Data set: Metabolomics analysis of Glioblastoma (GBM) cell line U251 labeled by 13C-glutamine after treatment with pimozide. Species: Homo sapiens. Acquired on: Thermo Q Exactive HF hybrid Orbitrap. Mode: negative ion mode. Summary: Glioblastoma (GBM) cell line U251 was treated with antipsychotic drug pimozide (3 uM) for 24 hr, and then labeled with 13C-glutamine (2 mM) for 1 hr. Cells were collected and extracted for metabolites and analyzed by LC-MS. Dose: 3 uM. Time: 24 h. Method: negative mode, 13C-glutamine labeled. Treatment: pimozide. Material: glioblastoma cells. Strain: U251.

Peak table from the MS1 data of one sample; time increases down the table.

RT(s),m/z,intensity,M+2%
76,228.039,2.9e5,-
76,425.051,2.8e5,-
76,377.049,2.5e5,-
76,225.995,1.9e5,-
77,233.078,1.4e6,-
77,523.075,8.4e5,-
77,112.052,4.1e5,-
77,145.999,2.4e5,-
77,525.073,2.3e5,-
77,131.059,2.2e5,-
77,533.105,1.9e5,-
77,556.120,1.9e5,-
77,189.051,1.7e5,-
77,198.049,1.1e6,-
77,234.015,9.6e5,-
77,90.019,3.9e5,-
77,236.012,3.4e5,-
77,185.057,2.6e5,-
77,155.874,2.5e5,-
77,183.848,1.7e5,-
77,214.049,1.7e5,-
77,868.216,2.1e5,-
77,788.104,2.1e5,-
77,817.088,2.0e5,-
77,179.056,5.2e5,-
77,194.012,2.1e5,-
77,143.046,1.8e5,-
78,291.083,5.9e5,-
78,722.570,3.5e5,-
78,302.533,2.8e5,-
78,693.591,9.4e5,-
78,644.031,5.4e5,-
78,633.031,3.9e5,-
78,138.971,2.3e5,-
78,759.627,2.0e5,-
78,196.038,4.2e5,-
78,135.971,2.4e5,-
78,633.536,2.0e5,-
78,657.036,6.8e5,-
78,726.032,6.4e5,-
78,116.072,6.2e5,-
79,686.015,1.4e6,43
79,142.051,1.1e6,-
79,222.044,1.0e6,-
79,658.034,4.0e5,-
79,636.045,4.0e5,-
79,748.017,3.1e5,-
79,696.041,1.7e5,-
79,290.010,3.2e5,-
79,290.072,2.8e5,-
79,258.021,2.3e5,-
79,357.103,2.1e5,-
79,198.036,1.7e5,-
79,291.066,9.5e5,-
79,299.098,4.8e5,-
79,689.024,1.9e5,-
79,566.500,1.8e5,-
79,701.988,1.7e5,-
79,218.020,1.2e6,32
79,182.043,8.5e5,-
79,219.098,7.8e5,-
79,240.002,7.8e5,-
79,249.992,6.3e5,-
79,208.084,5.5e5,-
79,189.971,4.9e5,-
79,201.802,4.0e5,-
79,236.012,2.9e5,-
79,231.003,2.8e5,-
79,165.836,2.8e5,-
79,268.800,2.5e5,-
79,385.074,2.4e5,-
79,251.988,2.4e5,-
79,743.972,2.4e5,-
79,216.928,2.4e5,-
79,159.049,2.3e5,-
79,280.020,2.2e5,-
79,267.987,1.9e5,-
79,208.845,1.9e5,-
79,193.815,1.8e5,-
79,266.803,1.8e5,-
79,83.025,1.8e5,-
79,171.043,1.6e6,-
79,212.887,5.2e5,-
79,167.989,4.9e5,-
79,261.025,3.3e5,-
79,208.037,3.1e5,-
79,154.881,3.0e5,-
79,210.842,3.0e5,-
79,214.884,2.8e5,-
79,241.999,2.5e5,-
79,323.028,2.4e5,-
79,181.072,2.4e5,-
79,136.918,2.3e5,-
79,134.008,2.3e5,-
79,366.057,2.2e5,-
79,128.960,2.1e5,-
79,255.997,2.1e5,-
79,260.088,2.1e5,-
79,190.928,1.8e5,-
79,180.900,1.7e5,-
